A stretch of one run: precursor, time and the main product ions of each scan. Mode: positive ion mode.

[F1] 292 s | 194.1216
<pre>
90.908  60
92.027  128
93.057  98
98.061  64
100.937  71
105.074  60
107.049  253
116.008  100
120.963  86
131.968  39
132.934  68
135.044  999
142.021  92
152.948  56
170.009  64
194.119  71
</pre>

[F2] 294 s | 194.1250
<pre>
91.054  47
93.046  77
100.069  55
107.049  296
108.055  80
108.121  31
135.043  999
139.021  60
145.020  64
154.072  54
180.106  71
185.073  61
</pre>

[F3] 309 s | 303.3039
<pre>
82.937  154
88.075  999
106.091  114
116.971  91
121.091  236
188.005  323
192.884  209
214.952  177
216.125  223
219.007  295
219.054  100
234.934  136
247.176  136
250.947  145
255.101  159
258.278  191
259.283  123
266.280  159
284.268  204
284.298  223
285.300  318
292.072  236
</pre>

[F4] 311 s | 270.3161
<pre>
79.054  39
85.073  70
85.102  68
102.122  98
102.955  59
104.993  76
106.090  66
150.941  63
158.186  76
164.089  83
186.118  74
186.224  999
198.990  39
209.013  41
224.936  39
227.128  65
228.939  79
243.037  66
254.251  50
268.204  59
270.318  822
</pre>

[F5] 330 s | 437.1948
<pre>
96.051  75
122.946  77
152.932  70
159.000  106
163.980  77
168.959  81
173.994  77
176.969  79
207.077  88
224.912  86
240.874  81
261.034  73
265.890  108
271.050  106
322.056  77
322.919  147
335.173  68
350.907  73
357.855  88
387.219  77
402.369  77
437.197  999
</pre>

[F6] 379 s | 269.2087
<pre>
85.103  699
95.085  400
97.065  959
102.129  999
115.978  699
123.074  979
124.019  959
135.081  879
141.063  799
154.073  899
158.061  519
161.064  659
181.113  999
186.220  839
187.222  559
221.047  400
231.076  959
241.093  899
</pre>

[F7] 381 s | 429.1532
<pre>
90.975  160
98.985  94
121.031  91
158.963  140
164.923  77
185.155  72
189.044  64
190.960  72
218.058  68
224.931  64
226.890  74
255.116  66
271.165  72
284.198  93
293.183  100
311.294  999
311.938  64
312.291  100
312.324  104
324.325  136
359.208  85
409.115  76
</pre>

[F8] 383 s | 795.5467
<pre>
140.964  88
186.905  70
229.192  78
295.944  82
322.888  80
325.018  78
365.149  60
429.139  80
441.885  88
452.161  106
460.185  62
479.203  90
545.198  86
575.066  90
586.976  68
588.952  66
594.987  74
653.183  86
673.132  70
688.972  66
745.511  82
795.548  999
</pre>

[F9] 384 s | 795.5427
<pre>
128.956  98
145.991  103
220.963  69
277.173  96
307.098  85
333.155  78
357.176  69
407.227  94
409.228  83
429.183  83
431.248  78
440.208  78
440.895  96
456.932  76
491.027  92
495.439  76
528.858  69
571.163  67
575.065  67
659.980  65
772.980  72
795.541  999
</pre>

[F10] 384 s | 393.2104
<pre>
83.060  108
91.033  78
92.981  55
140.970  63
147.120  76
162.920  65
165.054  74
212.975  59
213.134  86
213.778  55
216.953  82
223.049  76
243.074  78
252.055  82
253.067  53
272.144  94
283.064  80
305.174  82
317.141  69
377.186  51
391.243  71
393.208  999
</pre>

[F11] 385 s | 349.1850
<pre>
80.947  123
93.072  73
97.094  53
107.083  61
135.076  52
143.073  39
235.089  112
248.238  45
290.120  76
293.141  70
321.188  65
347.252  45
349.182  999
</pre>

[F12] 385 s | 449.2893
<pre>
84.094  49
182.008  45
201.073  34
205.034  50
223.058  23
254.076  35
255.132  23
277.200  22
293.179  22
317.121  27
317.204  26
330.241  28
337.172  41
401.305  32
413.306  26
423.209  39
446.252  20
447.301  29
449.286  999
</pre>

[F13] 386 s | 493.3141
<pre>
135.002  21
150.976  24
164.922  23
170.959  17
171.068  33
180.893  23
185.040  27
189.157  21
216.922  21
247.116  25
264.188  26
270.322  26
288.927  15
320.227  28
375.246  31
381.192  23
401.218  24
433.288  21
478.469  25
491.238  27
491.297  37
493.315  999
</pre>

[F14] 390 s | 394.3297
<pre>
128.954  372
140.966  271
164.043  440
176.980  288
236.110  432
249.094  212
283.028  288
288.136  186
291.134  398
301.112  195
301.873  313
305.207  381
310.188  415
328.088  406
332.861  246
355.017  212
356.275  356
358.243  279
358.964  169
389.241  288
394.326  999
</pre>

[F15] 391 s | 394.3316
<pre>
109.067  225
154.946  287
198.938  349
199.078  263
204.135  395
222.142  318
224.260  356
343.753  635
352.945  263
363.103  209
379.192  263
394.331  999
</pre>

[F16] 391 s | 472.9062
<pre>
90.977  449
121.953  198
133.026  449
198.995  208
200.952  999
241.903  208
272.087  224
303.106  187
319.217  166
331.156  171
343.124  219
362.228  235
373.196  150
375.138  166
389.129  214
400.295  299
401.788  166
403.241  320
408.259  203
416.878  176
455.187  214
471.332  198
</pre>

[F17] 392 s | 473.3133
<pre>
142.936  84
147.080  95
162.939  109
178.961  116
200.958  179
215.138  63
218.119  130
222.076  91
228.200  81
241.238  91
270.141  105
290.990  112
308.863  84
319.134  77
389.309  72
405.194  93
415.309  254
416.314  79
445.159  77
457.790  95
471.342  70
473.319  999
</pre>

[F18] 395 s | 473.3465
<pre>
128.951  30
198.994  31
200.952  76
231.142  25
283.263  38
313.140  29
391.182  42
405.252  42
413.089  26
414.180  20
416.301  26
426.286  26
433.106  38
447.261  37
449.255  29
471.253  19
473.343  999
</pre>

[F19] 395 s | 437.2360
<pre>
80.952  82
100.074  73
106.073  60
122.952  107
140.970  65
160.993  65
164.923  80
174.973  119
198.186  87
201.989  66
248.999  77
254.004  65
279.156  70
293.136  63
295.085  63
323.122  119
403.082  61
434.311  70
434.340  63
434.374  60
435.206  92
437.235  999
</pre>

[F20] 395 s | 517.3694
<pre>
84.057  63
99.046  67
108.949  62
144.105  67
181.925  85
198.129  55
204.133  92
207.945  72
219.107  80
222.137  88
226.953  70
232.905  55
310.144  57
321.261  73
343.250  78
418.202  67
479.286  65
509.384  63
515.256  118
515.330  62
515.380  80
517.372  999
</pre>

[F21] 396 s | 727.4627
<pre>
102.066  83
161.013  103
190.927  71
202.944  97
320.864  75
345.160  71
387.216  69
387.246  89
402.238  71
431.128  75
437.211  81
477.210  119
524.812  65
530.177  87
612.059  77
655.015  149
661.250  69
681.166  77
685.424  73
709.417  85
725.391  69
727.461  999
</pre>

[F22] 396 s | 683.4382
<pre>
200.952  62
213.206  56
216.923  57
243.118  72
243.941  81
269.048  71
297.252  56
342.020  56
345.227  57
353.271  59
361.249  157
361.762  66
371.275  71
421.037  62
425.246  69
445.226  57
456.867  56
500.874  77
573.373  49
619.403  61
633.980  66
683.436  999
</pre>

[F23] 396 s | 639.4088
<pre>
87.044  74
126.008  65
156.073  100
160.089  63
200.954  60
238.925  58
246.037  63
277.034  70
301.145  56
301.178  70
343.141  86
367.238  63
437.233  60
442.748  58
513.273  72
518.393  56
534.471  56
553.292  60
637.113  68
637.301  58
637.429  63
639.405  999
</pre>

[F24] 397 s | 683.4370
<pre>
123.044  93
184.016  89
243.125  141
247.051  85
320.888  76
348.213  93
349.276  93
352.267  91
357.149  99
367.143  74
370.273  87
396.939  99
407.708  80
408.878  93
432.805  97
500.159  87
514.993  76
622.043  125
640.191  87
681.035  110
681.549  95
683.434  999
</pre>

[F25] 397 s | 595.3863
<pre>
100.076  92
128.958  116
189.078  81
199.918  105
200.097  92
200.954  134
207.106  81
240.003  72
245.100  68
265.241  72
282.977  114
309.324  90
322.875  110
326.948  75
335.253  72
366.412  136
386.988  127
525.316  85
563.819  140
592.568  79
593.302  70
595.379  999
</pre>

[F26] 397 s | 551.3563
<pre>
90.976  70
95.086  73
128.949  73
140.969  93
179.033  61
179.064  68
203.088  79
229.117  57
300.905  59
309.169  71
373.296  77
389.228  59
395.194  79
447.299  66
457.281  66
481.265  111
518.222  84
541.711  64
548.368  59
549.280  129
549.335  73
551.354  999
</pre>

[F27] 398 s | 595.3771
<pre>
81.069  61
111.043  67
121.029  69
155.053  87
184.890  136
190.923  62
198.129  90
216.921  67
245.091  69
245.118  62
252.872  62
260.170  64
262.919  64
297.246  77
478.195  64
480.668  105
502.136  69
525.289  64
563.370  59
593.326  92
593.507  93
595.381  999
</pre>

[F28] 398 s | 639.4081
<pre>
157.025  66
174.971  110
200.958  81
283.260  115
315.171  68
322.989  66
343.219  63
375.254  64
377.245  64
439.123  53
465.245  53
508.161  53
520.251  73
553.294  69
556.827  63
569.330  94
590.153  64
619.295  56
621.134  61
635.382  82
637.109  267
639.407  999
</pre>

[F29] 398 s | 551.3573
<pre>
129.074  84
139.077  51
144.015  69
146.073  36
223.055  33
261.109  46
272.990  61
298.339  56
339.224  85
345.246  57
375.250  72
405.212  53
408.981  41
409.319  59
465.244  80
481.266  57
484.214  54
485.353  53
505.323  59
549.339  64
551.356  999
</pre>

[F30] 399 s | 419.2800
<pre>
103.015  97
126.056  65
141.087  89
158.965  89
159.117  67
168.976  69
184.889  117
286.175  46
321.139  63
327.175  85
334.922  126
357.182  65
359.214  85
363.157  74
376.315  173
393.186  54
416.306  52
419.280  999
</pre>

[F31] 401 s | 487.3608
<pre>
110.058  19
113.098  17
166.039  21
200.160  15
201.204  34
216.928  35
228.232  107
229.240  37
246.239  17
255.232  51
256.266  49
257.262  22
283.265  50
284.267  23
288.155  14
311.289  15
438.263  20
449.219  21
484.472  42
485.341  41
485.481  47
487.360  999
</pre>

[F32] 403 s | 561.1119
<pre>
128.955  79
171.040  82
197.135  115
200.104  94
216.925  142
219.056  89
220.933  94
230.050  89
262.870  89
282.273  89
296.898  101
337.065  82
359.068  98
400.990  96
423.178  101
497.007  94
503.276  115
541.399  84
555.828  110
558.451  82
559.519  154
561.109  999
</pre>

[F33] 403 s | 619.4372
<pre>
288.998  64
289.942  143
290.928  71
307.958  67
329.963  111
351.961  82
352.943  118
393.969  237
395.966  54
413.980  226
415.970  89
433.991  77
455.990  269
475.991  151
477.988  352
478.997  57
540.008  999
541.013  70
558.013  380
559.016  61
617.415  75
619.439  845
</pre>

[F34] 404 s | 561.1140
<pre>
115.073  104
161.018  101
162.914  116
178.097  132
184.891  107
185.081  116
187.075  119
200.952  94
226.959  151
230.917  94
291.034  88
301.142  138
313.932  119
336.193  97
346.208  91
357.206  126
401.290  160
443.241  141
503.359  144
513.234  123
533.689  101
561.111  999
</pre>

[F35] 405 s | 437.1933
<pre>
109.104  106
149.020  115
155.965  86
160.987  132
164.917  135
174.973  138
176.976  86
184.892  563
191.065  86
193.114  103
266.184  121
268.123  100
303.126  83
341.274  103
343.223  89
390.239  106
393.218  92
410.834  192
417.234  129
423.388  100
434.286  95
437.191  999
</pre>

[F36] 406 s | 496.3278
<pre>
90.977  95
133.085  88
158.966  424
183.069  118
202.100  147
226.952  372
249.150  88
265.040  80
273.043  95
329.117  109
330.250  161
351.237  121
353.236  114
400.296  99
426.226  125
431.323  102
436.282  111
444.366  114
493.232  99
494.274  88
494.443  97
496.326  999
</pre>

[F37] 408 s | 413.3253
<pre>
90.966  67
95.084  86
97.099  65
119.086  71
213.116  49
236.119  71
248.933  74
259.114  40
259.889  47
272.161  52
327.220  59
343.222  53
357.047  62
371.156  43
397.124  68
410.264  33
411.240  70
411.296  71
413.325  999
</pre>

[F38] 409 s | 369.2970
<pre>
106.085  60
121.952  62
149.056  90
165.051  67
174.067  80
175.150  77
179.102  62
184.889  246
191.067  75
225.049  82
231.030  67
236.987  86
266.951  93
267.000  157
283.037  75
307.220  77
309.139  73
313.209  90
345.230  54
367.227  56
367.283  52
369.298  999
</pre>

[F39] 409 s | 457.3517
<pre>
141.127  64
147.110  66
159.041  67
184.886  330
186.886  57
189.048  45
258.889  50
261.046  72
265.166  55
275.114  42
293.133  54
307.126  57
315.183  49
321.197  52
327.080  37
330.146  72
373.260  66
376.131  44
397.175  71
413.163  54
453.299  57
457.353  999
</pre>

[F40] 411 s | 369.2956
<pre>
81.068  112
138.970  98
139.115  114
141.023  145
149.043  109
158.967  92
175.145  120
184.895  184
191.108  114
202.895  131
234.188  154
247.169  89
267.002  78
279.111  84
281.048  95
282.074  95
301.223  98
304.185  112
329.251  98
367.246  75
369.298  999
</pre>

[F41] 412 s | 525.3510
<pre>
81.071  108
83.057  111
89.059  153
150.068  147
166.052  131
181.143  116
184.895  210
190.902  136
193.078  108
240.092  153
252.875  244
264.932  142
278.183  119
283.265  434
311.299  207
368.987  111
395.257  105
460.195  125
522.612  173
523.320  136
523.603  204
525.349  999
</pre>

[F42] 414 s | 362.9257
<pre>
90.977  999
91.056  78
129.075  49
149.026  60
151.075  60
158.964  580
175.076  56
176.977  83
179.970  53
182.891  76
226.951  238
245.118  49
247.094  59
257.228  72
261.127  75
295.135  55
303.136  52
305.192  50
307.026  56
361.139  65
361.213  50
361.250  88
</pre>

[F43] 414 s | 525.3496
<pre>
140.995  97
158.961  108
181.119  124
184.890  302
258.033  130
262.932  100
280.930  105
283.264  292
320.865  219
322.971  124
346.802  116
357.141  113
414.217  143
425.266  100
437.227  181
457.107  105
460.984  130
486.333  151
522.596  389
522.742  119
523.002  122
525.350  999
</pre>

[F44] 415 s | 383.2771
<pre>
85.100  54
109.099  54
142.942  91
144.086  63
164.105  61
165.051  91
173.001  86
177.060  75
193.094  99
233.823  47
324.288  61
343.222  61
364.226  61
365.249  72
381.127  106
381.181  74
381.258  68
383.276  999
</pre>

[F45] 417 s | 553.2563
<pre>
83.060  57
90.975  86
212.176  46
223.102  55
237.125  51
240.946  51
268.120  61
274.934  48
298.352  83
309.087  54
311.297  46
319.231  53
347.144  75
350.808  55
381.253  59
527.179  50
550.369  57
550.627  836
551.349  93
551.635  302
551.692  55
553.255  999
</pre>

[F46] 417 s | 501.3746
<pre>
90.977  288
128.951  35
138.067  57
158.962  115
184.893  60
213.168  46
219.131  34
226.953  155
234.114  53
252.876  134
312.282  36
361.237  41
367.186  43
397.250  43
416.133  35
432.272  39
437.165  46
437.288  39
456.223  40
483.975  46
499.361  51
501.374  999
</pre>

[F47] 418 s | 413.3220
<pre>
119.084  39
135.111  26
137.118  37
152.083  35
193.120  31
217.102  57
226.097  46
235.134  39
272.968  45
277.138  33
311.107  37
332.199  33
343.188  34
343.217  29
347.148  34
353.180  43
372.172  34
413.323  999
</pre>

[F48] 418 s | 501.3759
<pre>
82.947  42
90.976  299
92.056  41
158.964  192
184.889  139
223.129  35
226.946  126
249.196  46
252.871  99
284.938  40
295.014  44
295.147  41
321.107  45
321.241  37
357.157  43
413.078  35
433.217  36
437.200  36
437.239  46
459.139  36
499.364  46
501.376  999
</pre>

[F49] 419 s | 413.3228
<pre>
90.975  46
94.073  32
107.081  40
184.064  35
243.946  38
249.107  23
269.021  18
301.144  28
343.218  29
346.239  33
352.257  35
355.132  30
361.271  33
368.132  32
371.144  28
410.377  24
413.324  999
</pre>

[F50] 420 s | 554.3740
<pre>
80.947  104
216.915  135
220.936  73
242.924  68
262.101  75
264.925  68
282.816  72
283.263  81
323.147  79
327.901  72
352.800  147
355.075  97
372.121  68
407.136  79
551.250  68
551.342  99
551.634  630
552.357  106
552.565  91
552.635  114
552.781  112
554.368  999
</pre>

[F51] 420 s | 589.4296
<pre>
147.003  38
165.090  60
172.977  37
184.892  43
221.102  50
252.873  240
262.171  38
277.061  37
284.810  42
303.141  37
315.995  44
317.095  46
320.865  75
327.215  47
367.153  42
437.200  41
558.020  48
575.879  41
586.364  52
587.393  79
587.482  41
589.430  999
</pre>

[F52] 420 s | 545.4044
<pre>
98.925  43
147.124  41
184.893  108
185.887  34
226.880  43
252.872  87
257.264  37
258.266  41
284.268  52
285.294  42
311.141  41
312.290  51
313.298  53
319.129  36
321.140  39
389.309  47
400.997  35
531.292  34
542.544  63
543.216  39
543.550  66
545.402  999
</pre>

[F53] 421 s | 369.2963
<pre>
107.090  44
122.109  32
132.989  61
164.917  21
184.866  32
184.890  179
185.893  44
188.910  41
205.085  29
235.134  30
237.117  27
239.153  30
267.098  39
301.142  37
323.170  26
324.344  27
325.341  25
330.067  33
353.224  26
367.210  28
367.245  25
369.299  999
</pre>

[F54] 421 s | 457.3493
<pre>
128.952  19
139.114  28
155.946  30
158.969  31
180.925  18
184.892  77
184.977  19
188.955  19
189.082  18
240.267  25
254.988  26
263.870  21
288.152  27
315.149  21
331.147  19
393.210  23
436.223  27
455.237  36
455.280  82
455.340  77
455.383  30
457.350  999
</pre>

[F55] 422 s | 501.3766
<pre>
84.057  17
90.976  173
129.992  20
158.963  178
162.997  19
171.010  20
184.889  197
185.888  23
192.121  22
195.138  14
226.951  115
251.205  14
252.875  74
253.876  15
295.883  17
347.141  18
435.225  20
436.239  24
453.261  24
465.127  15
499.326  19
501.377  999
</pre>

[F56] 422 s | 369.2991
<pre>
93.076  67
106.087  30
116.053  45
133.098  44
138.127  33
149.041  57
169.963  39
184.888  111
185.891  85
227.088  44
250.968  35
266.996  59
268.979  51
278.973  56
281.049  41
285.010  109
287.107  42
301.033  56
310.206  45
324.326  37
331.086  40
369.299  999
</pre>

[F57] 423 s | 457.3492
<pre>
120.957  24
139.960  28
178.976  24
184.887  95
220.935  24
225.059  23
253.882  22
256.264  34
284.813  29
292.123  23
315.192  30
317.172  24
320.864  26
355.134  26
398.276  32
401.303  30
417.200  27
436.236  36
437.239  27
438.229  24
455.267  83
457.350  999
</pre>

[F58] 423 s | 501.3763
<pre>
83.066  32
90.976  160
91.980  19
96.086  26
151.027  29
158.965  149
163.002  19
177.089  19
184.889  224
226.876  19
226.951  165
240.234  23
252.874  99
259.109  23
277.144  24
319.001  26
372.174  26
435.233  122
436.234  54
498.357  24
498.790  25
501.375  999
</pre>

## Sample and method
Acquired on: maXis
Run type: blank
Method: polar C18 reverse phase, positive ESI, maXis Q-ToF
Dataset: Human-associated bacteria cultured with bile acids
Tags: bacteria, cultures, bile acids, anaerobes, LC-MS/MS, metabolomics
